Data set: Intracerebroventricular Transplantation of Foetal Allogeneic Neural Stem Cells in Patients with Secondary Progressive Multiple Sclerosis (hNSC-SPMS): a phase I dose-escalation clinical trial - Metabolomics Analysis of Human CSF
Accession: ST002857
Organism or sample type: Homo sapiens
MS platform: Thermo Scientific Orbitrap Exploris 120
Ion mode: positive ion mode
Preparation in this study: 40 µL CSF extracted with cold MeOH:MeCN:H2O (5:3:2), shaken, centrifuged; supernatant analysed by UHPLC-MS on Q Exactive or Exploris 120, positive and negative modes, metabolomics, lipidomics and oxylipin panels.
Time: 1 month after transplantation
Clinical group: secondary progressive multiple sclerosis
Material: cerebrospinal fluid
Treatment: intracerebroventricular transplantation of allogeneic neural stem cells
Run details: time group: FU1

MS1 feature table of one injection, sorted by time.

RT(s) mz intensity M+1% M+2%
130 431.0681 2.5e5 31 21
130 333.1673 1.9e5 - -
130 109.5218 1.5e5 - -
131 109.0226 3.1e5 - -
131 135.0030 2.7e5 - -
131 406.3380 1.5e5 - -
131 785.1469 1.4e5 64 -
131 393.3302 9.3e4 - -
131 350.3418 6.5e4 - -
131 152.9949 5.9e4 - -
131 343.2857 5.7e4 - -
131 371.8187 5.1e4 - -
131 809.0850 4.9e4 - -
131 209.1536 4.3e5 13 -
131 449.0788 7.7e4 45 -
131 484.1162 8.6e4 - -
131 554.2728 7.1e4 - -
131 229.0681 6.2e4 - -
131 113.0711 4.7e5 - -
131 276.0955 3.9e5 40 -
131 235.1304 3.2e5 - -
131 124.0871 3.0e5 - -
131 515.1364 1.7e5 35 -
131 259.1246 1.0e5 - -
131 484.2521 8.2e4 - -
131 502.2805 8.1e4 - -
132 135.0805 6.8e5 - -
132 165.0758 5.7e5 - -
132 357.0669 5.2e5 19 -
132 867.3720 4.5e5 51 21
132 494.2540 2.8e5 - -
132 919.3853 2.4e5 - -
132 473.2650 1.8e5 - -
132 483.2490 1.5e5 - -
132 256.5824 1.3e5 - -
132 254.5846 1.0e5 - -
132 244.0743 9.7e4 - -
132 277.1072 9.6e4 - -
132 211.1692 9.6e4 - -
132 393.8318 9.4e4 - -
132 487.2804 8.7e4 - -
132 69.0446 8.5e4 - -
132 514.3166 7.3e4 - -
132 474.2847 6.5e4 - -
132 777.1316 5.1e4 - -
132 745.1545 4.0e4 - -
132 295.1905 7.1e5 - -
132 271.1880 6.9e5 - -
132 391.0914 4.4e5 - -
132 446.2537 2.5e5 39 -
132 243.5221 1.9e5 - -
132 249.2061 1.8e5 - -
132 641.1565 1.5e5 34 -
132 151.1118 1.4e5 - -
132 495.1522 1.2e5 - -
132 501.2967 9.6e4 - -
132 445.0106 9.0e4 - -
132 145.9792 8.7e4 - -
132 234.0713 8.6e4 - -
132 98.0137 6.5e4 - -
132 112.5198 5.5e4 - -
132 391.3330 4.9e4 - -
132 121.9663 4.1e5 - -
132 123.9645 3.0e5 - -
132 80.0495 2.8e5 - -
132 709.1481 1.5e5 58 40
132 704.1936 1.4e5 66 48
132 105.9537 1.4e5 - -
132 80.0370 1.3e5 - -
132 780.1916 1.2e5 - -
132 669.1563 1.0e5 51 -
132 741.1960 8.8e4 - -
132 787.1454 8.1e4 - -
132 79.0292 6.7e4 - -
132 67.0416 6.4e4 - -
132 780.2291 5.7e4 - -
132 155.9934 5.3e4 - -
132 704.2122 4.2e4 - -
132 343.2664 4.0e4 - -
132 199.1693 3.9e4 - -
133 83.0605 6.4e5 - -
133 776.2328 4.8e5 66 -
133 87.0918 3.7e5 - -
133 124.0870 2.8e5 - -
133 101.0711 2.2e5 - -
133 99.0139 1.3e5 - -
133 97.5145 1.3e5 - -
133 174.1277 1.2e5 - -
133 101.1075 8.5e4 - -
133 68.9935 6.0e4 - -
133 333.2038 3.9e4 - -
133 185.1356 7.1e5 - -
133 423.1991 4.5e5 - -
133 167.1251 4.2e5 - -
133 171.1380 2.0e5 - -
133 172.1696 1.6e5 - -
133 218.9198 8.9e4 - -
133 89.0083 6.0e4 - -
133 433.2979 5.3e4 53 -
133 433.7717 5.2e4 - -
